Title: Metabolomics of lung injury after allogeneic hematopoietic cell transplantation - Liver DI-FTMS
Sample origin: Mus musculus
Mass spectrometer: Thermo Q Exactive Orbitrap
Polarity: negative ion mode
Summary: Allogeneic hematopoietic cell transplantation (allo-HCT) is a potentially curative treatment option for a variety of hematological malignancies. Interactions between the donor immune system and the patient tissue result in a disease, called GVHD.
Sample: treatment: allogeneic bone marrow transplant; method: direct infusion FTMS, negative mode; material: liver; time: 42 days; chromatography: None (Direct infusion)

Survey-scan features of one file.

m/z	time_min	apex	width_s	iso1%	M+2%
806.580	1.33	2.9e5	97	-	-
830.593	1.33	1.0e5	65	-	-
831.599	1.33	9.7e4	43	-	-
311.169	1.42	1.9e6	38	14	-
297.153	1.42	4.9e5	38	-	-
824.577	1.42	4.1e5	81	-	-
873.580	1.42	9.2e4	86	-	-
325.185	1.51	2.6e6	54	17	-
339.200	1.51	1.2e6	38	17	-
1352.813	1.51	8.1e5	425	29	-
1318.811	1.51	7.7e5	361	23	-
1052.832	1.51	6.3e5	415	19	-
1086.834	1.51	6.0e5	280	22	-
986.840	1.51	5.7e5	285	18	-
1552.801	1.51	5.7e5	431	34	-
1218.818	1.51	5.5e5	415	19	-
1186.827	1.51	5.4e5	275	24	-
886.847	1.51	4.5e5	415	-	-
786.853	1.51	2.8e5	425	-	-
820.855	1.51	1.5e5	318	-	-
920.848	1.51	1.3e5	323	-	-
1450.796	1.51	1.2e5	345	-	-
720.861	1.51	1.0e5	27	-	-
871.583	1.51	9.5e4	22	-	-
1020.842	1.51	9.3e4	59	-	-
915.712	1.51	8.6e4	129	-	-
858.611	1.51	7.9e4	54	-	-
1252.820	1.60	8.5e5	420	-	-
1152.825	1.60	8.4e5	285	22	-
1418.805	1.60	8.0e5	425	-	-
1518.799	1.60	7.8e5	436	29	-
1452.807	1.60	7.5e5	431	26	-
1331.826	1.60	5.5e5	48	23	-
1584.791	1.60	5.4e5	436	-	-
1431.820	1.60	5.2e5	54	23	-
1484.797	1.60	4.9e5	431	30	-
1497.812	1.60	4.3e5	54	28	-
1397.818	1.60	3.8e5	59	-	-
1384.803	1.60	3.6e5	420	33	87
1597.806	1.60	3.5e5	48	-	-
1118.824	1.60	3.5e5	420	-	-
1231.833	1.60	3.4e5	65	-	-
1531.814	1.60	3.2e5	48	-	-
1265.835	1.60	3.2e5	48	-	-
1365.828	1.60	2.7e5	48	-	-
1297.825	1.60	2.6e5	48	-	-
1563.804	1.60	2.5e5	48	-	-
1463.810	1.60	2.2e5	43	-	-
1165.841	1.60	2.1e5	54	-	-
1131.839	1.60	1.6e5	32	-	-
852.590	1.60	1.2e5	75	-	-
1465.823	1.60	1.2e5	38	-	-
904.763	1.60	1.2e5	140	-	-
922.754	1.60	1.0e5	65	-	-
803.579	1.60	8.7e4	32	-	-
868.564	1.69	3.4e5	145	-	-
848.586	1.69	1.3e5	38	-	-
886.555	1.78	1.9e6	70	-	-
1286.822	1.78	4.3e5	425	-	-
849.663	1.87	1.1e5	264	-	-
768.519	1.87	9.9e4	38	-	-
748.521	1.87	8.7e4	32	-	-
834.611	2.05	9.6e4	59	-	-
825.581	2.14	2.7e5	205	-	-
770.554	2.14	2.4e5	248	-	-
905.769	2.14	1.3e5	135	-	-
854.598	2.14	8.7e4	70	-	-
856.586	2.14	8.4e4	27	-	-
769.550	2.23	3.0e5	59	-	-
723.982	2.23	9.7e4	54	-	-
937.707	2.23	8.6e4	43	-	-
737.589	2.32	9.8e4	38	-	-
717.611	2.32	8.8e4	38	-	-
804.573	2.41	2.6e5	43	-	-
826.584	2.41	2.2e5	280	-	-
906.771	2.41	1.3e5	65	-	-
832.602	2.41	9.2e4	65	-	-
1441.804	2.68	8.6e4	145	-	-
847.571	2.77	4.3e5	156	83	-
895.736	2.77	3.2e5	296	-	-
921.751	2.77	1.3e5	43	-	-
830.597	2.77	1.2e5	102	71	73
873.579	2.77	8.6e4	43	-	-
823.574	2.86	6.8e5	70	61	-
893.729	2.86	3.2e5	92	-	-
806.580	2.86	2.8e5	92	30	71
802.567	2.86	2.5e5	97	76	-
805.576	2.86	2.5e5	291	-	-
852.588	2.86	1.3e5	124	-	-
1587.689	2.86	1.0e5	388	-	-
718.523	2.86	9.6e4	334	-	-
631.490	2.86	8.4e4	59	-	-
898.755	2.86	7.8e4	43	-	-
742.541	2.95	2.8e5	199	-	-
906.772	2.95	1.3e5	54	-	-
317.226	2.95	9.7e4	65	-	-
768.515	2.95	8.5e4	75	-	-
216.082	3.31	9.1e5	54	-	-
235.171	3.31	1.5e5	124	-	-
329.153	3.31	9.4e4	27	-	-
723.982	3.31	8.3e4	43	-	-
173.442	3.40	1.0e5	38	-	-
1174.821	3.40	9.5e4	54	-	-
717.611	3.40	8.1e4	162	-	-
831.601	3.40	7.7e4	32	-	-
1338.809	3.49	1.8e6	463	-	-
823.567	3.49	5.5e5	151	-	-
1539.800	3.49	1.2e5	388	-	-
684.589	3.49	9.1e4	388	-	-
1107.820	3.49	8.3e4	38	-	-
804.573	3.58	2.4e5	97	-	-
1586.803	3.58	1.6e5	415	-	-
905.763	3.58	1.1e5	140	-	-
1287.825	3.58	1.1e5	242	-	-
768.519	3.58	8.8e4	81	-	-
737.589	3.58	7.4e4	43	-	-
250.976	3.67	7.6e4	48	-	-
893.726	3.76	2.9e5	92	-	-
769.550	3.85	2.6e5	27	-	-
810.595	3.85	7.9e4	38	-	-
823.574	3.94	5.9e5	140	63	-
1439.807	3.94	2.8e5	447	-	-
918.736	3.94	1.6e5	162	-	-
873.579	3.94	8.8e4	70	-	-
315.210	3.94	8.2e4	38	-	-
937.707	3.94	7.2e4	75	-	-
806.580	4.03	2.8e5	43	-	-
867.519	4.03	8.4e4	135	-	-
893.724	4.12	2.9e5	102	-	-
905.766	4.12	1.3e5	285	-	-
921.752	4.12	1.3e5	102	-	-
829.593	4.12	1.1e5	81	-	-
808.587	4.20	2.0e5	135	-	-
830.597	4.20	9.4e4	48	-	-
802.517	4.29	8.1e4	38	-	-
1004.826	4.29	7.3e4	48	-	-
802.566	4.38	2.3e5	172	47	108
1487.696	4.38	1.1e5	404	-	-
873.577	4.38	1.0e5	70	-	-
1522.691	4.38	8.7e4	275	-	-
906.772	4.47	1.2e5	194	-	-
769.514	4.47	8.3e4	102	-	-
832.603	4.47	8.2e4	92	-	-
847.573	4.56	4.6e5	124	-	-
868.564	4.56	3.3e5	145	-	-
806.580	4.56	2.9e5	167	-	-
769.550	4.56	2.7e5	43	-	-
803.570	4.56	2.2e5	264	-	-
918.741	4.56	1.6e5	48	-	-
852.590	4.56	1.3e5	140	-	-
412.219	4.56	1.1e5	312	-	-
1524.801	4.56	9.4e4	199	-	-
822.530	4.56	9.4e4	81	-	-
806.589	4.56	9.2e4	86	-	-
863.540	4.56	9.1e4	129	-	-
685.611	4.56	8.7e4	135	-	-
809.599	4.56	8.7e4	81	-	-
810.597	4.56	8.5e4	140	-	-
837.541	4.56	8.4e4	54	-	-
915.722	4.65	2.0e5	81	-	-
834.611	4.65	1.1e5	323	-	-
684.599	4.65	8.5e4	361	-	-
794.554	4.65	8.4e4	97	-	-
1424.808	4.74	1.1e5	361	-	-
873.580	4.74	9.5e4	113	-	-
1254.715	4.83	1.3e5	377	-	-
723.480	4.83	1.0e5	280	-	-
737.589	4.83	9.6e4	43	-	-
686.605	4.83	8.3e4	48	-	-
769.550	4.92	2.6e5	97	-	-
829.594	4.92	1.1e5	54	-	-
987.844	4.92	8.2e4	38	-	-
807.592	4.92	8.1e4	32	-	-
921.329	4.92	7.7e4	65	-	-
317.226	4.92	7.5e4	48	-	-
918.734	5.01	1.4e5	108	-	-
1088.729	5.28	8.5e4	43	-	-
799.534	5.28	7.5e4	59	-	-
216.082	5.37	9.1e5	32	-	-
1400.714	5.37	1.1e5	377	-	-
1004.826	5.37	7.9e4	172	-	-
1074.827	5.46	1.2e5	377	-	-
279.164	5.46	1.1e5	81	-	-
974.834	5.46	9.2e4	178	-	-
372.304	5.46	7.4e4	59	-	-
1508.717	5.46	7.2e4	38	-	-
720.591	5.46	7.0e4	48	-	-
1276.739	5.46	6.9e4	43	-	-
1139.825	5.55	5.0e5	399	-	-
1220.713	5.55	1.1e5	345	-	-
1568.775	5.55	1.0e5	318	-	-
829.591	5.55	9.5e4	75	-	-
1590.793	5.55	8.2e4	59	-	-
893.727	5.64	2.6e5	140	-	-
1422.697	5.64	1.1e5	361	-	-
1258.822	5.64	8.3e4	65	-	-
216.082	5.82	9.4e5	48	9	-
1174.821	5.91	8.4e4	194	-	-
287.142	6.09	8.3e4	237	-	-
202.079	6.18	5.8e6	129	-	-
1342.730	6.18	7.0e4	65	-	-
824.576	6.27	4.0e5	86	-	-
770.536	6.27	2.5e5	59	-	-
770.554	6.27	2.2e5	210	-	-
819.519	6.27	1.4e5	38	-	-
1324.814	6.27	1.3e5	388	-	-
852.590	6.27	1.1e5	75	-	-
872.576	6.27	1.0e5	59	-	-
1454.702	6.27	8.9e4	345	-	-
1441.804	6.27	8.3e4	183	-	-
822.530	6.27	7.5e4	70	-	-
805.577	6.36	2.4e5	156	-	-
899.758	6.36	7.3e4	22	-	-
915.723	6.45	2.3e5	118	-	-
802.567	6.45	2.2e5	124	-	-
833.608	6.45	8.7e4	97	-	-
156.090	6.45	7.9e4	215	-	-
915.705	6.45	7.5e4	43	-	-
889.707	6.54	4.0e5	188	-	-
742.541	6.54	2.9e5	145	-	-
1141.822	6.54	1.5e5	409	-	-
852.589	6.54	1.2e5	59	-	-
1224.820	6.54	9.9e4	296	-	-
1107.820	6.54	9.2e4	210	-	-
847.583	6.54	9.1e4	102	-	-
779.566	6.54	8.6e4	59	-	-
679.509	6.54	8.5e4	38	-	-
152.312	6.54	8.0e4	226	-	-
830.595	6.54	7.8e4	32	-	-
685.611	6.54	7.0e4	38	-	-
804.573	6.63	2.5e5	43	-	-
1488.689	6.63	1.5e5	415	-	-
1388.695	6.63	1.0e5	382	-	-
900.762	6.63	7.8e4	38	-	-
873.580	6.63	7.8e4	38	-	-
1286.704	6.72	1.2e5	372	-	-
311.169	6.72	8.0e4	27	-	-
216.082	6.81	8.8e5	32	-	-
906.772	6.81	1.3e5	70	-	-
802.517	6.81	7.7e4	65	-	-
809.599	6.81	7.2e4	70	-	-
806.584	6.90	2.3e5	38	-	-
1342.731	7.08	7.0e4	54	-	-
1339.813	7.17	3.9e5	86	-	-
868.564	7.17	3.1e5	32	-	-
921.752	7.17	1.3e5	189	-	-
1490.800	7.17	1.1e5	323	-	-
872.577	7.26	1.1e5	48	-	-
829.592	7.26	1.1e5	140	67	-
1390.805	7.26	1.0e5	339	-	-
1322.703	7.26	9.8e4	215	-	-
163.422	7.26	6.6e4	48	-	-
770.536	7.35	2.3e5	48	-	-
849.663	7.35	1.1e5	189	-	-
852.588	7.35	1.0e5	92	-	-
737.589	7.35	8.0e4	97	-	-
216.082	7.44	8.2e5	32	-	-
805.586	7.44	6.5e4	54	-	-
872.573	7.53	1.1e5	65	-	-
1421.704	7.53	7.5e4	97	-	-
812.537	7.53	7.1e4	38	-	-
770.536	7.71	2.0e5	48	-	-
251.166	7.80	1.2e5	108	-	-
1276.739	7.80	7.3e4	27	-	-
793.536	7.88	1.1e6	27	-	-
889.707	7.88	3.9e5	75	-	-
769.551	7.88	2.4e5	59	-	-
1258.822	7.88	8.2e4	86	-	-
831.599	7.88	7.9e4	75	-	-
824.574	7.97	3.2e5	43	-	-
804.573	7.97	2.3e5	75	-	-
921.748	7.97	1.4e5	48	-	-
832.603	7.97	8.9e4	81	-	-
837.621	7.97	8.1e4	32	-	-
779.566	7.97	7.2e4	27	-	-
1554.681	7.97	6.5e4	43	-	-
202.079	8.06	5.5e6	38	-	-
217.085	8.06	8.5e4	38	-	-
803.570	8.15	2.2e5	124	-	-
235.171	8.15	2.2e5	113	-	-
908.779	8.15	1.3e5	463	-	-
803.579	8.15	9.7e4	92	-	-
809.581	8.15	6.7e4	27	-	-
848.577	8.24	3.6e5	102	-	-
868.564	8.24	3.3e5	65	-	-
800.569	8.24	1.3e5	393	-	-
855.583	8.24	9.8e4	172	-	-
942.731	8.24	8.9e4	27	-	-
821.568	8.33	8.3e5	415	11	81
890.711	8.33	5.1e5	145	-	-
847.574	8.33	4.8e5	183	85	-
800.560	8.33	3.4e5	399	-	-
806.580	8.33	2.9e5	48	30	69
825.576	8.33	2.7e5	75	72	-
809.591	8.33	1.6e5	70	49	40
852.591	8.33	1.3e5	38	77	63
865.705	8.33	1.1e5	43	80	-
815.521	8.33	9.8e4	194	-	-
835.615	8.33	9.4e4	151	-	-
810.594	8.33	9.3e4	129	70	-
847.584	8.33	9.1e4	43	-	-
849.645	8.33	8.4e4	172	-	-
652.481	8.33	8.3e4	86	-	-
847.547	8.33	8.0e4	140	-	-
873.576	8.33	8.0e4	97	-	-
739.535	8.33	7.3e4	32	-	-
793.536	8.42	1.4e6	22	34	-
220.179	8.42	3.5e5	43	-	-
916.726	8.42	3.2e5	22	-	-
805.577	8.42	2.8e5	22	29	89
918.733	8.42	2.7e5	48	-	-
804.574	8.42	2.5e5	27	-	-
905.770	8.42	2.4e5	54	52	-
802.567	8.42	2.4e5	32	-	-
904.766	8.42	2.2e5	43	46	56
902.760	8.42	1.9e5	124	-	-
908.782	8.42	1.6e5	22	81	53
919.754	8.42	1.6e5	22	-	-
1184.807	8.42	1.5e5	54	-	-
920.758	8.42	1.5e5	32	-	-
829.577	8.42	1.5e5	377	-	-
904.758	8.42	1.5e5	48	-	-
902.751	8.42	1.4e5	43	-	-
937.707	8.42	1.4e5	48	-	-
872.578	8.42	1.4e5	38	64	-
830.580	8.42	1.3e5	355	-	-
899.758	8.42	1.3e5	97	-	-
921.329	8.42	1.2e5	43	-	-
829.594	8.42	1.2e5	59	76	-
901.765	8.42	1.2e5	81	-	-
939.723	8.42	1.1e5	22	87	-
802.575	8.42	1.1e5	27	-	-
832.587	8.42	1.1e5	296	-	-
923.753	8.42	1.0e5	32	75	-
856.587	8.42	9.6e4	232	-	-
833.608	8.42	9.3e4	48	-	-
939.718	8.42	8.7e4	65	-	-
804.582	8.42	7.5e4	22	-	-
198.032	8.79	3.7e2	41	-	-
710.936	8.79	3.1e2	70	-	-
861.771	8.79	2.8e2	59	-	-
196.984	8.99	5.2e2	47	-	-
667.792	8.99	3.4e2	53	-	-
195.003	8.99	3.1e2	65	-	-
1202.155	9.08	8.6e2	35	-	-
1202.011	9.08	8.5e2	23	-	-
1202.257	9.08	7.0e2	53	-	-
557.601	9.08	3.1e2	35	-	-
965.919	9.08	2.5e2	53	-	-
203.086	9.18	2.1e3	41	-	-
1201.996	9.18	8.0e2	35	-	-
1569.907	9.18	4.6e2	29	-	-
1570.203	9.18	4.1e2	35	-	-
497.957	9.18	4.0e2	76	-	-
455.293	9.18	3.5e2	35	-	-
203.082	9.28	9.9e4	41	-	-
1202.050	9.28	6.6e2	35	-	-
455.248	9.28	5.4e2	29	-	-
849.930	9.28	4.0e2	47	-	-
173.442	9.38	2.4e3	59	-	-
1202.214	9.38	4.9e2	41	-	-
1202.106	9.38	4.4e2	35	-	-
745.825	9.38	4.3e2	41	-	-
791.809	9.38	3.4e2	47	-	-
1162.907	9.38	3.2e2	70	-	-
455.220	9.38	3.1e2	35	-	-
455.262	9.38	3.0e2	29	-	-
228.077	9.38	2.5e2	47	-	-
1201.887	9.48	6.8e2	35	-	-
219.073	9.48	6.7e2	41	-	-
1512.868	9.48	4.2e2	76	-	-
447.960	9.48	3.5e2	53	-	-
760.933	9.48	3.0e2	65	-	-
946.924	9.57	4.8e2	70	-	-
847.726	9.57	3.5e2	65	-	-
669.790	9.57	2.7e2	35	-	-
203.086	9.67	2.4e3	29	-	-
633.948	9.67	4.4e2	41	-	-
1202.482	9.77	1.1e3	41	-	-
1202.517	9.87	1.7e3	35	-	-
1202.550	9.87	6.7e2	35	-	-
950.128	9.87	4.9e2	35	-	-
769.614	9.87	3.3e2	35	-	-
779.805	9.87	3.1e2	70	-	-
203.086	9.97	2.2e3	41	-	-
232.064	9.97	4.0e2	88	-	-
950.150	10.16	3.4e2	35	-	-
203.082	10.26	9.9e4	29	-	-
173.442	10.36	2.3e3	100	-	-
